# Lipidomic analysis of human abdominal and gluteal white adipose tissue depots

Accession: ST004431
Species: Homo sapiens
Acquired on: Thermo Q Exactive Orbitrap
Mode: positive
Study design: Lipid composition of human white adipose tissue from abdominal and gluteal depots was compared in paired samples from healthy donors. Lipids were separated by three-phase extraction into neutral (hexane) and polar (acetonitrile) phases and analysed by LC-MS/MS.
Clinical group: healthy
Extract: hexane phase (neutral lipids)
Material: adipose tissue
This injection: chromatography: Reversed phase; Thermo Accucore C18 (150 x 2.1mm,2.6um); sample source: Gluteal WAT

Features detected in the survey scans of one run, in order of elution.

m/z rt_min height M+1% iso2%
399.2518 23.87 2.4e5 - -
1105.0030 23.87 2.0e5 - -
572.4899 23.87 1.9e5 - -
553.4157 23.87 1.6e5 - -
474.3077 23.92 3.9e5 - -
1064.7699 23.92 2.1e5 - -
565.5688 23.92 1.9e5 - -
769.7121 23.92 1.7e5 - -
308.2802 23.92 1.6e5 - -
1169.0444 23.96 2.8e5 78 -
309.2280 23.96 2.3e5 - -
764.6777 23.96 2.1e5 - -
314.2776 23.96 1.6e5 - -
867.7805 24.01 9.5e5 65 -
611.5462 24.01 2.3e5 - -
759.2247 24.01 1.8e5 - -
269.2482 24.01 1.8e5 - -
874.8282 24.05 2.6e5 - -
537.5378 24.05 1.4e5 - -
591.5725 24.10 9.5e5 44 -
967.8106 24.10 3.5e5 83 -
496.4224 24.10 3.3e5 - -
283.2639 24.10 2.7e5 - -
489.3995 24.10 2.5e5 - -
527.4362 24.10 1.7e5 - -
953.7784 24.14 1.0e6 64 -
924.8059 24.14 5.6e5 - -
923.8041 24.14 5.5e5 - -
1021.7654 24.14 3.9e5 - -
1143.0290 24.14 3.5e5 72 -
952.8910 24.14 3.1e5 - -
904.7600 24.14 2.7e5 - -
930.8893 24.14 2.2e5 - -
640.5876 24.14 2.0e5 - -
1007.8425 24.18 7.4e5 61 31
977.8526 24.18 6.3e5 68 -
844.7416 24.18 3.2e5 - -
1040.9979 24.18 3.2e5 56 -
880.9507 24.18 3.0e5 - -
293.1969 24.18 1.9e5 - -
836.8089 24.23 9.1e5 61 -
1017.8832 24.23 5.5e5 68 -
841.7635 24.23 3.6e5 - -
865.7721 24.23 1.5e5 - -
847.8122 24.27 6.3e5 - -
565.5546 24.27 6.1e5 39 -
915.7786 24.27 3.2e5 73 -
586.5427 24.27 2.4e5 - -
1067.0121 24.27 2.2e5 84 -
425.1355 24.27 1.9e5 - -
1117.0112 24.27 1.6e5 - -
968.9014 24.32 9.4e5 67 -
941.7946 24.32 8.2e5 72 -
947.8405 24.32 7.4e5 64 -
973.8551 24.32 3.3e5 77 -
365.1064 24.32 1.5e5 - -
1183.0599 24.36 6.4e5 79 40
897.7873 24.41 1.1e6 - -
612.5581 24.41 1.0e6 - -
855.7426 24.41 6.9e5 54 -
1135.9820 24.41 4.2e5 78 34
910.7934 24.41 3.6e5 - -
639.5773 24.41 3.4e5 - -
1188.0150 24.41 3.3e5 73 -
923.7464 24.41 1.8e5 - -
681.4854 24.41 1.8e5 - -
861.7759 24.41 1.4e5 - -
273.2625 24.41 1.3e5 - -
878.8551 24.45 5.0e5 69 -
288.2541 24.45 1.4e5 - -
736.6094 24.45 1.2e5 - -
1161.9986 24.49 7.1e5 81 -
436.3433 24.49 5.1e5 - -
403.2338 24.49 2.9e5 - -
828.7156 24.49 2.3e5 76 -
1157.0429 24.54 1.3e6 83 -
904.8711 24.54 4.4e5 54 -
1033.8384 24.54 4.3e5 76 -
960.9983 24.54 4.1e5 64 -
1105.0102 24.54 3.5e5 72 -
859.7529 24.54 2.2e5 - -
661.6127 24.54 1.8e5 - -
1109.9650 24.54 1.6e5 - -
858.7602 24.54 1.5e5 - -
738.6625 24.54 1.4e5 - -
439.1516 24.54 1.4e5 - -
1005.8832 24.58 5.2e5 72 -
975.8707 24.63 8.1e5 73 -
921.8260 24.63 6.8e5 67 -
1026.9405 24.63 1.2e5 - -
364.3430 24.63 1.2e5 - -
680.4824 24.67 3.1e5 - -
385.1791 24.67 1.5e5 - -
996.9327 24.67 1.4e5 - -
1131.0266 24.72 8.1e5 85 34
558.5113 24.76 1.5e5 - -
633.5823 24.81 2.1e5 - -
437.3468 24.81 1.6e5 - -
358.2016 24.81 1.3e5 - -
890.8562 24.85 9.5e5 67 -
895.8116 24.89 6.0e5 55 -
1171.0598 24.89 2.2e5 - -
995.8423 24.94 2.8e5 - -
946.8797 24.94 1.9e5 - -
1019.9004 24.98 1.2e6 75 30
1069.0294 24.98 3.4e5 72 -
1091.0115 24.98 2.2e5 - -
1040.9611 24.98 2.1e5 69 -
1186.0817 24.98 2.1e5 - -
799.6813 24.98 1.3e5 - -
343.1322 25.03 2.0e5 - -
442.3713 25.03 1.1e5 - -
357.1478 25.08 4.4e5 - -
947.8818 25.08 1.6e5 - -
929.7965 25.12 1.1e6 64 29
970.9185 25.12 8.4e5 73 -
975.8733 25.12 5.1e5 62 -
607.5680 25.12 2.6e5 - -
922.8818 25.17 9.3e5 68 21
1159.0610 25.17 5.2e5 92 33
1164.0160 25.17 2.8e5 101 -
1043.0151 25.17 2.6e5 74 -
702.5388 25.17 9.8e4 - -
897.7319 25.21 2.9e5 60 -
969.8277 25.21 2.5e5 - -
770.8526 25.21 1.8e5 - -
495.8352 25.21 1.3e5 - -
371.1635 25.26 3.3e5 - -
895.7164 25.26 1.9e5 - -
828.8119 25.26 1.3e5 - -
469.3944 25.26 1.1e5 - -
920.8647 25.31 2.9e5 68 -
925.8161 25.31 1.4e5 - -
337.2743 25.31 1.1e5 - -
1133.0456 25.35 2.8e5 82 -
270.2800 25.35 1.4e5 - -
869.7009 25.35 1.2e5 - -
1009.8583 25.40 1.1e6 73 32
1017.9589 25.40 3.2e5 - -
932.9043 25.40 2.5e5 70 -
1138.0002 25.40 1.9e5 - -
488.3598 25.40 1.2e5 - -
537.3969 25.40 1.2e5 - -
670.5640 25.40 1.0e5 - -
582.5111 25.40 1.0e5 - -
977.8893 25.44 1.4e6 72 23
877.7292 25.44 3.4e5 - -
852.7163 25.44 2.0e5 - -
998.9488 25.44 1.5e5 - -
1028.9595 25.44 1.5e5 - -
767.6977 25.44 1.4e5 - -
493.1235 25.44 1.3e5 - -
452.2352 25.44 1.1e5 - -
446.8892 25.44 1.0e5 - -
383.2050 25.49 1.4e6 22 -
903.7466 25.49 1.8e5 - -
549.4150 25.49 1.7e5 - -
719.8561 25.49 1.4e5 - -
858.7612 25.49 1.3e5 - -
896.7220 25.49 1.2e5 - -
614.5689 25.49 1.1e5 - -
684.8051 25.49 1.0e5 - -
866.8564 25.54 4.4e5 66 -
871.8114 25.54 3.7e5 61 -
651.8683 25.54 1.7e5 - -
377.3274 25.54 1.2e5 - -
516.3931 25.54 1.1e5 - -
298.2465 25.54 1.1e5 - -
827.7118 25.58 3.9e5 - -
927.8371 25.58 3.4e5 - -
431.9187 25.58 1.4e5 - -
709.8274 25.58 1.3e5 - -
388.2553 25.58 1.1e5 - -
337.2358 25.58 1.0e5 - -
983.8431 25.63 7.8e5 75 32
851.7137 25.63 3.7e5 - -
906.8889 25.63 1.6e5 - -
479.2635 25.63 1.2e5 - -
929.8390 25.67 2.0e5 - -
424.2038 25.67 1.0e5 - -
500.3964 25.72 9.8e4 - -
390.3227 25.72 8.8e4 - -
1043.9798 25.76 2.2e5 - -
923.8427 25.76 1.8e5 - -
919.8917 25.76 1.2e5 - -
951.8742 25.81 1.3e6 69 24
1007.9008 25.81 7.5e5 70 25
324.2178 25.81 9.7e4 - -
333.3009 25.81 9.1e4 - -
439.8731 25.99 1.1e5 - -
499.9066 25.99 8.2e4 - -
976.9296 26.04 1.6e6 66 26
920.9033 26.04 1.0e6 64 21
925.8581 26.04 8.4e5 61 21
941.8546 26.04 8.2e5 62 23
981.8852 26.04 6.2e5 72 28
261.1114 26.04 1.1e5 - -
924.7534 26.08 8.9e4 - -
777.8153 26.08 8.6e4 - -
919.8161 26.13 1.1e5 - -
258.1368 26.13 8.6e4 - -
1021.9164 26.17 1.5e6 73 29
1037.8914 26.17 2.2e5 79 -
446.3490 26.17 8.7e4 - -
1042.9766 26.22 2.8e5 - -
905.7611 26.26 5.9e5 - -
950.9128 26.26 2.1e5 67 -
686.4411 26.26 1.1e5 - -
631.8108 26.26 1.0e5 - -
935.8083 26.26 1.0e5 - -
773.2767 26.26 9.6e4 - -
619.3538 26.26 9.1e4 - -
878.7381 26.31 2.1e5 - -
725.6140 26.31 9.6e4 - -
894.8881 26.36 1.5e5 - -
507.8610 26.36 8.2e4 - -
1011.8747 26.40 2.3e5 63 -
576.5087 26.40 9.3e4 - -
301.9011 26.45 1.1e5 - -
424.2039 26.45 9.5e4 - -
838.7499 26.45 8.6e4 - -
615.4876 26.49 8.6e4 - -
1030.9770 26.54 2.2e5 81 -
979.9056 26.58 4.1e5 61 -
826.7006 26.58 1.7e5 - -
684.5791 26.58 9.8e4 - -
651.3373 26.58 9.0e4 - -
275.2014 26.58 8.8e4 - -
974.9506 26.63 5.8e5 65 -
271.1898 26.63 8.8e4 - -
363.3115 26.63 8.0e4 - -
861.7766 26.67 1.2e5 - -
604.7920 26.67 8.7e4 - -
964.9292 26.71 5.1e5 71 28
969.8853 26.71 2.7e5 66 -
439.8731 26.71 9.5e4 - -
337.2167 26.71 8.9e4 - -
450.3590 26.71 8.5e4 - -
293.1741 26.71 8.4e4 - -
855.8318 26.76 8.4e5 49 16
1009.9163 26.76 1.4e5 - -
452.2352 26.76 8.4e4 - -
1004.9607 26.80 3.6e5 74 -
953.8891 26.80 2.9e5 77 -
663.4556 26.85 8.6e5 - -
1044.9924 26.85 8.4e5 74 29
948.9346 26.85 4.9e5 64 -
610.1861 26.85 3.9e5 - -
684.2049 26.85 3.6e5 64 -
1049.9478 26.85 3.3e5 68 -
1151.1077 26.85 1.7e5 - -
537.5375 26.85 1.5e5 - -
760.2227 26.85 1.4e5 - -
267.2326 26.85 1.4e5 - -
868.8513 26.85 1.3e5 - -
627.5412 26.85 9.8e4 - -
390.3228 26.85 9.6e4 - -
415.1069 26.85 9.5e4 - -
497.4258 26.85 9.1e4 - -
879.7440 26.89 1.3e6 - -
853.7279 26.89 8.8e5 - -
624.2381 26.89 4.5e5 57 37
698.2570 26.89 3.8e5 65 -
825.6970 26.89 3.0e5 - -
647.4608 26.89 2.5e5 - -
758.2238 26.89 2.5e5 - -
772.2758 26.89 1.4e5 78 -
896.7737 26.89 1.3e5 - -
740.6779 26.89 1.2e5 - -
514.4111 26.89 1.1e5 - -
801.6963 26.89 1.1e5 - -
531.4099 26.89 1.1e5 - -
263.1650 26.89 1.0e5 - -
282.2800 26.94 1.1e5 - -
371.3167 27.03 1.2e6 - -
1018.9766 27.03 1.1e6 73 25
548.5057 27.03 9.3e5 - -
1023.9319 27.03 4.3e5 63 -
420.3201 27.03 2.2e5 - -
265.2170 27.03 1.9e5 - -
674.4130 27.03 1.8e5 - -
363.2538 27.03 1.7e5 - -
319.2851 27.03 1.2e5 - -
263.0823 27.03 1.2e5 - -
665.4625 27.03 1.1e5 - -
830.7313 27.03 1.1e5 - -
464.3753 27.03 9.7e4 - -
929.8381 27.03 9.6e4 - -
871.7612 27.03 8.9e4 - -
809.7448 27.03 8.6e4 - -
251.0475 27.07 7.4e5 - -
565.5687 27.07 2.0e5 - -
370.2960 27.07 1.4e5 - -
838.7863 27.07 1.0e5 - -
570.4588 27.12 3.9e5 - -
1059.0083 27.12 1.6e5 - -
933.8691 27.12 8.9e4 - -
269.1754 27.12 8.4e4 - -
549.5094 27.16 3.3e5 - -
372.3206 27.16 2.6e5 - -
370.1294 27.16 2.2e5 - -
433.3326 27.16 1.9e5 - -
256.2642 27.16 1.8e5 - -
425.3660 27.16 1.4e5 - -
648.4643 27.16 1.1e5 - -
638.3107 27.16 9.5e4 - -
258.1368 27.16 9.5e4 - -
854.7314 27.21 4.9e5 - -
447.3481 27.21 3.5e5 - -
328.0823 27.21 3.4e5 - -
612.1845 27.21 1.4e5 - -
328.3583 27.21 1.1e5 - -
619.3537 27.21 1.1e5 - -
605.5523 27.21 9.6e4 - -
1153.1246 27.21 9.3e4 - -
935.8075 27.21 9.2e4 - -
790.6942 27.21 8.9e4 - -
701.2563 27.21 8.5e4 - -
826.7786 27.21 8.4e4 - -
664.4591 27.25 4.0e5 - -
646.3817 27.25 3.9e5 - -
273.1857 27.25 3.0e5 - -
654.3338 27.25 2.7e5 - -
839.8372 27.25 2.3e5 57 -
611.1867 27.25 2.0e5 - -
686.2035 27.25 1.7e5 52 -
298.3477 27.25 1.4e5 - -
552.1986 27.25 1.1e5 - -
924.8031 27.25 1.1e5 - -
702.5385 27.25 1.1e5 - -
279.1807 27.25 1.0e5 - -
550.2194 27.25 1.0e5 - -
886.7920 27.25 9.1e4 - -
908.8585 27.25 8.9e4 - -
615.4870 27.25 7.9e4 - -
418.2447 27.29 1.4e6 - -
992.9606 27.29 1.6e5 - -
252.1894 27.29 1.4e5 - -
867.7436 27.29 1.0e5 - -
261.1111 27.29 9.2e4 - -
446.3488 27.29 8.4e4 - -
341.0946 27.29 8.3e4 - -
314.1476 27.34 3.2e5 - -
328.0123 27.34 1.8e5 - -
401.2186 27.34 1.6e5 - -
459.3035 27.34 1.1e5 - -
576.5087 27.34 9.5e4 - -
416.3552 27.34 9.5e4 - -
390.3227 27.34 9.4e4 - -
518.3709 27.34 7.8e4 - -
1073.0239 27.38 3.3e5 71 -
315.2539 27.38 1.5e5 - -
325.2013 27.38 8.6e4 - -
284.2956 27.43 4.3e5 24 -
257.1002 27.43 1.1e5 - -
340.2939 27.43 1.0e5 - -
369.1260 27.47 8.9e5 - -
312.3269 27.47 1.6e5 - -
432.3332 27.47 1.2e5 - -
300.2178 27.47 9.3e4 - -
313.1442 27.52 1.5e6 - -
275.2589 27.52 2.1e5 - -
442.3712 27.52 1.2e5 - -
521.4582 27.52 1.0e5 - -
500.3963 27.52 1.0e5 - -
275.2013 27.52 9.8e4 - -
419.2483 27.56 3.2e5 - -
1047.0085 27.56 2.6e5 - -
600.4693 27.56 2.4e5 - -
277.1290 27.56 2.3e5 - -
291.8723 27.56 1.0e5 - -
335.2215 27.56 9.8e4 - -
765.6456 27.56 8.5e4 - -
871.7611 27.56 8.0e4 - -
637.3070 27.61 2.4e5 - -
313.0980 27.61 1.7e5 - -
404.3018 27.61 1.4e5 - -
475.3111 27.61 1.1e5 - -
656.5834 27.61 8.4e4 - -
446.2761 27.65 1.4e6 - -
331.0030 27.65 5.2e5 - -
251.0009 27.65 3.3e5 - -
257.1907 27.65 1.8e5 - -
359.8598 27.65 1.1e5 - -
371.1021 27.65 9.5e4 - -
924.7539 27.65 9.4e4 - -
830.7312 27.65 8.5e4 - -
340.9297 27.65 7.9e4 - -
687.2031 27.65 7.8e4 - -
419.3167 27.69 8.1e5 - -
448.3518 27.69 1.1e5 - -
605.5520 27.69 9.3e4 - -
823.6834 27.69 8.9e4 - -
615.4871 27.69 8.1e4 - -
284.9620 27.74 3.6e5 - -
255.2325 27.74 2.2e5 - -
325.2379 27.74 9.8e4 - -
356.2894 27.74 9.6e4 - -
388.2554 27.74 9.5e4 - -
838.7496 27.74 8.7e4 - -
